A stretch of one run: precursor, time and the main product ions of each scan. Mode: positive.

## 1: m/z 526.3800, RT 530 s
(509.3991 356) / (508.4248 999) / (506.4591 31) / (491.1719 22) /
(283.3210 25) / (186.0508 206) / (185.0442 314) / (184.0929 706)

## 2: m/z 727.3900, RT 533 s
(710.3840 260) / (709.4843 999) / (708.6179 214) / (691.2939 200) /
(669.5268 719) / (668.6265 218) / (667.4199 376) / (653.4244 236) /
(639.5107 291) / (629.2425 266) / (597.3486 715) / (595.4034 206) /
(497.3433 269) / (483.3581 247) / (467.2949 214) / (439.2528 220) /
(367.2172 298) / (267.1198 261)

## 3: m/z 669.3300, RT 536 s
(669.3328 818) / (613.2706 999) / (557.2081 336) / (369.1834 574) /
(339.1728 21) / (313.1206 123) / (283.1101 49) / (245.0946 28) /
(181.0264 48)

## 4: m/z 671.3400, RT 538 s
(671.3381 995) / (615.2765 999) / (614.2728 508) / (613.2643 39) /
(559.2130 244) / (558.2097 200) / (557.2141 29) / (371.1895 235) /
(370.1869 374) / (369.1829 273) / (315.1271 33) / (314.1240 69) /
(313.1210 63) / (284.1131 23) / (283.2647 37) / (283.1111 33) /
(181.0260 48)

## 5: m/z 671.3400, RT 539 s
(654.5333 236) / (653.5135 279) / (639.3779 82) / (615.3693 999) /
(614.4102 467) / (613.4359 72) / (611.4199 39) / (593.4222 128) /
(583.3953 30) / (575.5217 69) / (559.2809 68) / (558.2841 29) /
(541.3102 64) / (371.2771 39) / (370.1783 34) / (369.1212 44) /
(284.2587 41) / (283.2439 61)

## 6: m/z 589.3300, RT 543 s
(299.9806 349) / (269.1348 563) / (255.1182 573) / (249.9380 347) /
(211.0957 630) / (201.1146 556) / (195.1001 549) / (184.0735 682) /
(181.0835 628) / (137.0575 554) / (125.8607 304) / (123.0421 999) /
(111.0831 344) / (104.1077 465) / (97.0644 475)

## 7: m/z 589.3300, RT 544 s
(572.3558 346) / (571.4592 999) / (570.6832 167) / (557.4229 124) /
(554.4295 102) / (553.4794 162) / (545.3699 81) / (531.4110 224) /
(530.3744 98) / (529.4692 243) / (515.3797 122) / (513.4414 88) /
(501.3753 222) / (459.2709 278) / (401.3213 90) / (399.2652 76) /
(347.1706 72) / (327.2842 68)

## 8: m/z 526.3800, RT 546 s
(508.3955 392) / (507.4633 999) / (506.7681 42) / (185.0606 77) /
(184.0984 246)

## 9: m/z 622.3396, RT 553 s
(613.6917 63) / (612.8787 30) / (605.4156 88) / (604.4714 133) /
(603.5943 43) / (587.3286 31) / (563.2637 150) / (562.3164 999) /
(546.3991 26) / (506.3022 84) / (503.3224 95) / (492.2236 25) /
(491.3993 22) / (459.1831 50)

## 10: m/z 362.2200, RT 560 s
(345.2378 999) / (344.2375 317) / (343.2761 67) / (327.1262 116) /
(317.2344 75) / (302.1921 74) / (299.2396 48) / (287.1711 52) /
(285.2338 44) / (231.9839 76) / (157.1241 70) / (141.1040 49) /
(123.1435 82) / (115.0919 53) / (113.0367 101) / (101.1329 84) /
(99.0891 150) / (97.0880 177)

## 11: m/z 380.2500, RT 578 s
(380.2480 999) / (338.2374 137) / (320.2268 317) / (98.9753 38)

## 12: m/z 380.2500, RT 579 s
(380.2539 999) / (363.2091 11) / (362.2669 32) / (361.2642 10) /
(343.9417 7) / (338.3047 18) / (321.2233 16) / (320.2245 178) /
(292.2305 6)

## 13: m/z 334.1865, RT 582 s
(317.1281 999) / (316.0833 582) / (299.2401 194) / (274.1811 104) /
(257.1946 93) / (215.0992 222) / (171.1402 234) / (169.0774 175) /
(167.0568 175) / (157.1196 184) / (149.0494 161) / (123.1009 134) /
(115.0899 265) / (113.0560 141) / (111.1121 139) / (101.0813 219) /
(99.1048 120) / (97.0488 316)

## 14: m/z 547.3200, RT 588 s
(530.4758 348) / (529.4698 999) / (528.6154 279) / (512.2777 136) /
(511.3269 129) / (503.3018 93) / (501.4108 56) / (489.3208 131) /
(488.3963 57) / (487.3687 367) / (473.4402 63) / (459.2641 169) /
(447.3955 68) / (443.3156 61) / (433.2658 74) / (431.3014 55) /
(417.3227 220) / (359.2946 59)

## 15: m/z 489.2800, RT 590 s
(480.7405 262) / (472.2104 414) / (471.3588 999) / (470.4865 179) /
(454.3038 106) / (453.3366 89) / (445.2813 150) / (431.2274 288) /
(429.1458 261) / (415.2563 64) / (401.1354 179) / (389.3878 59) /
(374.9973 70) / (359.2722 110) / (329.2841 61) / (327.2589 83) /
(283.1147 82) / (255.1683 62)

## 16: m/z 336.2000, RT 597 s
(319.2029 507) / (318.2175 999) / (301.2460 70) / (300.1726 117) /
(292.2072 63) / (290.2603 87) / (278.1054 188) / (277.1439 75) /
(276.1617 128) / (248.2141 102) / (222.1589 69) / (189.1232 94) /
(181.0647 81) / (123.0042 152) / (115.1295 142) / (111.0864 97) /
(101.1239 60) / (99.1366 106)

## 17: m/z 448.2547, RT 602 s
(431.2710 999) / (430.5163 512) / (429.3483 197) / (413.2569 331) /
(403.2827 319) / (385.1547 108) / (371.1870 162) / (318.1986 314) /
(294.3671 332) / (169.0830 226) / (157.0728 149) / (141.0620 173) /
(123.0237 158) / (115.0293 144) / (113.0992 106) / (111.0338 96) /
(99.1327 125) / (97.1075 130)

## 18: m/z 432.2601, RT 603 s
(416.2332 574) / (415.3608 999) / (414.3439 79) / (398.2585 51) /
(397.3263 44) / (389.3014 45) / (387.3763 68) / (375.2228 63) /
(373.2740 119) / (333.2475 43) / (323.0861 51) / (321.0969 69) /
(319.1031 43) / (313.3728 82) / (312.3217 82) / (311.3390 49) /
(283.2103 55) / (275.2190 51)

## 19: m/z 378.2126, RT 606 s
(361.1971 999) / (360.3576 725) / (359.3896 200) / (343.2426 217) /
(318.1327 323) / (248.1856 320) / (231.1502 142) / (169.1145 124) /
(157.0360 394) / (142.1656 115) / (141.1007 235) / (123.0588 142) /
(115.1014 373) / (113.0956 332) / (109.1361 125) / (101.0930 164) /
(99.1230 614) / (97.0710 386)

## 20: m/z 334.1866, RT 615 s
(317.1818 999) / (315.7162 105) / (299.2330 132) / (288.3023 88) /
(241.1173 97) / (215.2104 114) / (171.1601 271) / (169.0752 168) /
(166.9896 142) / (165.1020 95) / (149.1084 189) / (141.1096 114) /
(131.1452 146) / (123.1052 108) / (115.0833 215) / (113.0609 187) /
(101.1297 305) / (97.0888 258)

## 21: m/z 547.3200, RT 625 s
(538.3643 65) / (530.3964 487) / (529.4398 999) / (528.4518 241) /
(512.4224 141) / (511.3760 119) / (503.3928 100) / (501.2964 81) /
(489.3039 149) / (487.3064 234) / (485.4550 59) / (473.2202 58) /
(459.1462 114) / (447.4669 69) / (433.4242 65) / (417.2459 213) /
(377.1492 67) / (285.1942 57)

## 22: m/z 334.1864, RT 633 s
(317.1574 999) / (316.1935 410) / (299.2298 237) / (215.1164 108) /
(183.1994 78) / (171.1378 138) / (169.1731 147) / (167.0209 112) /
(157.0374 100) / (149.1159 103) / (127.1141 84) / (123.0651 88) /
(115.1406 166) / (113.0540 188) / (109.0143 104) / (101.1370 191) /
(99.0821 122) / (97.0770 181)

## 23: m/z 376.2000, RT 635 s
(359.1800 999) / (358.2501 292) / (357.3870 106) / (341.2291 350) /
(331.1916 59) / (316.0242 92) / (313.1480 68) / (299.1469 70) /
(171.1359 64) / (169.0565 70) / (157.0122 528) / (141.0789 75) /
(123.0568 80) / (115.0576 72) / (113.0699 94) / (111.0158 61) /
(99.0443 348) / (97.0318 129)

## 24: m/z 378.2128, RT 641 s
(361.2222 908) / (360.2970 999) / (359.3665 113) / (343.2010 241) /
(342.1406 88) / (318.2936 271) / (248.2743 350) / (231.1976 90) /
(157.0906 303) / (155.0742 112) / (141.1384 256) / (137.1428 101) /
(115.1421 369) / (113.1374 239) / (110.9988 157) / (101.0892 209) /
(99.0621 466) / (97.1216 358)

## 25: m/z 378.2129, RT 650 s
(361.1618 999) / (360.3182 863) / (343.2409 230) / (327.2270 98) /
(318.1623 229) / (290.2715 126) / (287.2950 98) / (248.2299 306) /
(231.2242 129) / (194.9910 128) / (157.0496 507) / (141.1799 323) /
(123.0687 245) / (115.0417 416) / (113.0208 331) / (111.0375 302) /
(99.0407 491) / (97.0969 452)

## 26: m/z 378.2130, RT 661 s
(361.2131 972) / (360.3366 999) / (359.3702 303) / (343.2812 246) /
(332.2845 160) / (318.2690 335) / (290.3350 156) / (248.2084 358) /
(159.1392 150) / (157.0746 458) / (155.1593 158) / (141.0561 287) /
(123.0939 314) / (115.0795 410) / (113.1265 449) / (111.0996 289) /
(99.0347 743) / (97.0769 360)

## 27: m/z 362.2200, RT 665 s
(362.2230 418) / (345.2822 999) / (344.2515 246) / (343.2273 62) /
(327.2560 102) / (302.1923 70) / (295.1829 43) / (287.1180 47) /
(232.1332 56) / (157.1466 136) / (141.0755 61) / (123.0859 47) /
(115.0844 64) / (113.0473 74) / (111.1185 97) / (101.1338 86) /
(99.0478 116) / (97.1229 138)

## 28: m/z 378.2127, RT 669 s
(361.1906 985) / (360.2709 999) / (359.3455 226) / (343.2412 214) /
(342.3861 123) / (318.0695 322) / (248.1654 281) / (195.1955 126) /
(157.0922 513) / (141.1184 269) / (125.1571 126) / (123.1320 195) /
(115.0773 293) / (113.0819 344) / (111.0849 165) / (100.9991 231) /
(99.0318 555) / (97.1235 342)

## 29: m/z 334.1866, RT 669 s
(317.1472 999) / (316.1454 562) / (306.2464 104) / (299.1689 174) /
(271.1469 122) / (215.1298 177) / (171.1351 214) / (167.1734 97) /
(157.0534 211) / (149.1722 138) / (141.0483 87) / (125.1362 90) /
(122.9937 93) / (113.1193 154) / (109.1280 177) / (101.1099 284) /
(99.1188 132) / (97.1122 250)

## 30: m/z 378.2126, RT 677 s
(361.1855 999) / (360.2832 748) / (359.3694 217) / (343.1992 259) /
(342.3547 143) / (318.2868 206) / (290.2621 178) / (248.2183 233) /
(231.2124 146) / (157.0729 361) / (141.1742 252) / (123.1525 183) /
(115.0341 283) / (113.0437 276) / (111.0040 228) / (101.0361 228) /
(99.0281 503) / (97.0331 340)

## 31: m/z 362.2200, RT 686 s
(345.1877 999) / (344.2574 226) / (343.2629 58) / (327.2355 149) /
(326.0976 75) / (317.2205 57) / (302.1415 72) / (299.1913 63) /
(243.2485 69) / (232.1284 58) / (157.0544 129) / (123.0637 103) /
(115.1183 75) / (113.1092 119) / (111.0612 70) / (101.1201 49) /
(99.1311 116) / (97.1289 116)

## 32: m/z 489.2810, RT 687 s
(471.4208 54) / (439.3560 47) / (353.1281 69) / (335.1171 999) /
(317.1068 760) / (309.1407 50) / (291.1277 108) / (283.1140 47) /
(265.0036 64) / (255.1220 69) / (222.9917 327) / (204.9814 420) /
(148.9980 56) / (133.0861 43) / (123.0801 45) / (123.0416 69) /
(109.1014 50) / (95.0856 41)

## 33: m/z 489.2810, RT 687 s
(480.8814 205) / (472.3715 317) / (471.4744 999) / (457.4894 66) /
(454.2802 110) / (453.4350 119) / (445.4214 58) / (443.3516 68) /
(439.4730 78) / (431.4628 75) / (429.1535 198) / (401.3181 122) /
(377.1576 945) / (375.2634 59) / (357.2487 67) / (335.1178 141) /
(329.2434 56) / (317.1365 575)

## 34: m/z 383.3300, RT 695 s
(365.3168 999) / (347.2571 99) / (337.3482 87) / (325.2087 128) /
(323.2167 391) / (309.1952 101) / (295.1407 238) / (267.2187 82) /
(253.1187 260) / (251.1110 130) / (247.2192 96) / (239.1445 102) /
(237.0695 82) / (211.1015 100) / (163.1870 85) / (157.1846 87) /
(137.0843 121) / (123.0315 133)

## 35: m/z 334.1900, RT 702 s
(317.2869 140) / (310.3619 175) / (307.0172 158) / (267.2390 151) /
(217.0463 155) / (215.1277 646) / (203.7633 146) / (169.0866 388) /
(157.0858 240) / (152.9901 139) / (149.0614 166) / (131.0705 363) /
(123.0813 307) / (115.0755 548) / (113.0597 592) / (101.0596 758) /
(99.0439 680) / (97.0646 999)

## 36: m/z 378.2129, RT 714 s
(361.2284 999) / (360.2312 734) / (359.3170 151) / (343.2030 154) /
(332.3432 105) / (318.0993 293) / (248.0555 247) / (195.1301 128) /
(157.0350 328) / (141.0149 209) / (137.1007 107) / (123.1192 195) /
(115.0965 477) / (113.0857 213) / (111.0887 219) / (100.9649 243) /
(99.0934 358) / (97.0397 230)

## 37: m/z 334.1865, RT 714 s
(317.1602 999) / (316.2154 431) / (299.2229 92) / (271.1824 85) /
(215.1844 195) / (204.1786 68) / (171.1508 241) / (169.1542 187) /
(167.0686 161) / (157.0734 141) / (149.1050 103) / (123.1025 77) /
(115.1106 173) / (113.0651 146) / (111.1113 86) / (109.1375 75) /
(99.1301 119) / (97.0625 142)

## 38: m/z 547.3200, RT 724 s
(538.6938 63) / (530.3521 530) / (529.4857 999) / (528.6974 230) /
(512.4247 153) / (511.4748 124) / (503.4070 91) / (501.3864 54) /
(489.4159 147) / (487.4291 194) / (485.4864 83) / (470.2856 50) /
(459.3140 94) / (447.3553 57) / (433.2218 57) / (417.2906 128) /
(347.2456 56) / (343.2933 51)

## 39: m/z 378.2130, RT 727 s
(361.2149 999) / (360.2181 694) / (359.3419 148) / (343.2312 261) /
(318.2465 316) / (290.2062 144) / (248.2096 356) / (231.0558 149) /
(195.1507 133) / (159.1109 162) / (157.0276 572) / (141.0977 194) /
(123.1653 270) / (114.9994 382) / (113.1096 269) / (101.0047 257) /
(99.0649 464) / (97.1361 303)

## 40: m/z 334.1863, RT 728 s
(317.1696 999) / (316.2971 630) / (299.1946 213) / (274.2193 81) /
(271.2174 95) / (257.1972 79) / (215.1559 188) / (204.1899 77) /
(171.1565 242) / (169.0806 272) / (157.0721 126) / (149.0817 179) /
(141.0707 75) / (123.0662 129) / (115.1304 156) / (111.1025 115) /
(109.1475 117) / (101.1358 307)

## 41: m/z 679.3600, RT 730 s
(662.4479 653) / (661.4563 999) / (660.6718 132) / (643.4263 137) /
(635.3946 124) / (623.4348 115) / (621.4534 348) / (619.3937 412) /
(605.4019 155) / (591.3732 209) / (549.2769 532) / (547.2022 149) /
(507.3098 139) / (493.3099 186) / (491.2675 145) / (435.3000 161) /
(423.1238 114) / (421.2903 173)

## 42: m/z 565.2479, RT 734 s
(565.2489 113) / (509.1864 119) / (453.1245 64) / (377.0932 40) /
(335.1781 27) / (279.1153 70) / (271.2060 68) / (223.0523 69) /
(215.1434 48) / (184.0738 230) / (159.0810 22) / (125.0000 38) /
(105.1103 35) / (104.1071 999)

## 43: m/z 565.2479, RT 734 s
(548.3331 25) / (547.4167 77) / (546.6714 23) / (509.1884 999) /
(453.0858 65) / (335.1481 183) / (279.0856 45) / (271.2150 99) /
(241.1758 43) / (215.1093 39)

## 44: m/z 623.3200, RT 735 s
(623.3179 999) / (566.2528 26) / (510.1898 25) / (435.1609 151) /
(434.1583 704) / (433.1550 456) / (378.0960 76) / (377.0926 83) /
(321.0291 40) / (296.1141 38) / (295.1097 39) / (279.1156 22) /
(244.9981 97) / (239.0477 28) / (190.1674 23) / (189.1644 34) /
(148.1207 52) / (147.1173 90)

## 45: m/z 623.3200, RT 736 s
(605.5068 49) / (567.3365 999) / (566.3339 620) / (565.2998 95) /
(511.2636 308) / (510.2539 265) / (509.2117 58) / (435.1944 57) /
(434.2333 181) / (433.2018 121) / (337.1976 87) / (336.2302 142) /
(335.2715 80) / (273.2487 60) / (272.2333 121) / (271.2471 87) /
(242.2520 74) / (241.1701 67)

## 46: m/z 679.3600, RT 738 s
(662.4575 999) / (661.5753 797) / (660.9052 271) / (623.3049 334) /
(621.3607 363) / (619.4700 642) / (591.4215 407) / (579.4523 202) /
(577.2343 149) / (549.3241 707) / (533.3386 158) / (505.3002 148) /
(491.2579 150) / (477.2918 174) / (463.2904 161) / (449.2656 205) /
(435.1905 200) / (375.2322 195)

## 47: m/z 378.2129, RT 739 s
(361.1529 659) / (360.2214 999) / (359.3408 187) / (343.1862 292) /
(318.2462 205) / (289.1704 104) / (248.2224 225) / (231.1946 136) /
(171.1731 135) / (156.9882 344) / (141.1007 243) / (125.1621 136) /
(123.1293 167) / (115.1413 378) / (113.0735 190) / (111.1384 164) /
(99.0725 562) / (97.1232 322)

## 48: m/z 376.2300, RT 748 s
(359.1840 999) / (358.2743 323) / (357.3213 55) / (341.1365 408) /
(316.3913 135) / (301.1808 63) / (299.0804 97) / (263.3112 53) /
(169.0964 80) / (157.0393 469) / (141.0398 55) / (123.1503 62) /
(115.1572 75) / (114.0527 222) / (113.0290 98) / (111.0885 57) /
(99.1344 437) / (97.1346 92)

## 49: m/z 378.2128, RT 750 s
(361.1887 967) / (360.3185 999) / (343.2192 228) / (318.2135 134) /
(248.2034 259) / (231.1726 154) / (159.1138 124) / (157.0328 441) /
(155.1357 119) / (141.1061 224) / (139.0524 126) / (123.0971 164) /
(113.1288 357) / (111.0958 283) / (109.0403 180) / (101.0337 174) /
(99.0919 405) / (97.0875 378)

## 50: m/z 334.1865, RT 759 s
(317.2480 999) / (316.2502 393) / (299.2867 130) / (274.3087 65) /
(215.1834 139) / (171.1805 194) / (169.1315 190) / (167.1229 141) /
(157.1890 91) / (155.0848 84) / (149.1524 101) / (139.0828 61) /
(123.1069 126) / (113.1545 238) / (111.0784 62) / (101.1091 219) /
(99.0829 184) / (97.0888 188)

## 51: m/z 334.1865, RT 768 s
(317.1709 999) / (299.1993 227) / (289.2933 82) / (271.1790 93) /
(267.0620 86) / (256.8875 177) / (215.1383 206) / (171.0700 313) /
(169.0923 283) / (166.9433 221) / (157.1218 115) / (148.9913 238) /
(123.0441 166) / (115.0390 262) / (113.0692 243) / (109.1279 146) /
(99.0789 142) / (97.0816 359)

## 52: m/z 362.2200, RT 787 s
(345.1602 999) / (344.2760 399) / (327.2045 165) / (317.2463 57) /
(302.2542 81) / (285.2807 57) / (215.1386 100) / (181.1741 62) /
(157.1223 162) / (139.1460 56) / (133.1615 60) / (132.1336 77) /
(123.0878 112) / (115.1283 58) / (113.0488 148) / (101.0730 148) /
(99.0394 184) / (97.0278 166)

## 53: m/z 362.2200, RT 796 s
(345.2112 999) / (344.2825 290) / (343.3528 52) / (327.1626 132) /
(317.2807 38) / (303.1588 54) / (302.1358 99) / (299.2134 56) /
(271.1692 47) / (243.2076 45) / (232.1171 68) / (157.1835 78) /
(141.0605 43) / (123.1563 97) / (121.1518 47) / (115.1339 110) /
(99.0999 150) / (97.1240 151)

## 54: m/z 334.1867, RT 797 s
(317.1823 999) / (316.2914 570) / (299.2412 193) / (215.2032 173) /
(171.2003 241) / (169.1096 270) / (167.1032 80) / (157.1027 156) /
(155.1346 77) / (149.1273 114) / (141.0894 84) / (131.1676 90) /
(123.1634 112) / (115.0862 220) / (113.1219 255) / (111.1332 78) /
(99.0761 150) / (97.1060 322)

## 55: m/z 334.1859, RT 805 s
(317.1653 999) / (316.2957 625) / (299.2971 301) / (257.1761 81) /
(215.2435 133) / (171.1529 315) / (169.0813 203) / (167.1910 153) /
(157.1207 166) / (155.0797 95) / (149.1454 189) / (123.0650 168) /
(115.1015 277) / (113.0700 151) / (111.1263 82) / (109.1358 95) /
(101.0933 231) / (99.1149 195)

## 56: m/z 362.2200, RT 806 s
(345.1085 999) / (344.2523 331) / (327.2433 80) / (317.1836 57) /
(302.2440 59) / (299.2709 62) / (287.1876 75) / (285.1304 62) /
(232.2103 57) / (157.0629 109) / (139.0800 52) / (123.0718 77) /
(115.0658 99) / (113.0592 123) / (101.0872 104) / (99.0924 158) /
(97.0722 130) / (95.1209 53)

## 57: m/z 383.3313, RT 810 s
(383.3273 999) / (365.2533 139) / (347.2429 15) / (337.2282 14) /
(325.1127 11) / (323.2074 28) / (309.2796 9) / (295.1250 26) /
(269.0943 10) / (267.1562 10) / (253.0852 29) / (251.2181 11) /
(247.2387 13) / (239.1667 12) / (163.1270 8) / (157.1922 14) /
(137.1156 12) / (123.0420 14)

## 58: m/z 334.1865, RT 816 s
(317.1507 999) / (316.2079 524) / (299.0799 190) / (204.2039 86) /
(171.1054 236) / (169.1257 193) / (167.1244 165) / (157.1198 125) /
(149.0238 147) / (141.1514 115) / (131.1122 108) / (123.0968 89) /
(115.1362 189) / (113.0203 193) / (111.1147 198) / (101.1156 251) /
(99.1138 143) / (97.1337 248)

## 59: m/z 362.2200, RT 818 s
(345.2696 999) / (344.3783 293) / (343.3959 63) / (327.2447 99) /
(317.3088 43) / (302.2728 58) / (299.2770 55) / (243.2852 52) /
(232.0494 56) / (157.1258 91) / (137.1198 44) / (132.1598 70) /
(123.1155 52) / (115.1138 65) / (113.0820 88) / (111.0935 77) /
(99.0520 154) / (95.0653 57)

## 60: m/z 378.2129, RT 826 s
(361.1765 999) / (360.2693 781) / (343.1835 239) / (342.3021 129) /
(332.2842 125) / (318.2521 247) / (315.1506 130) / (248.1350 198) /
(157.0700 484) / (141.1109 299) / (137.0870 144) / (123.0538 291) /
(115.1072 349) / (113.1367 454) / (111.0953 207) / (101.1115 125) /
(99.0251 560) / (97.0474 198)

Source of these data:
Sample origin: Homo sapiens
Acquired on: LTQ Velos ETD
Method: LC-MS/MS lipidomics, positive mode
Material: blood plasma
Project: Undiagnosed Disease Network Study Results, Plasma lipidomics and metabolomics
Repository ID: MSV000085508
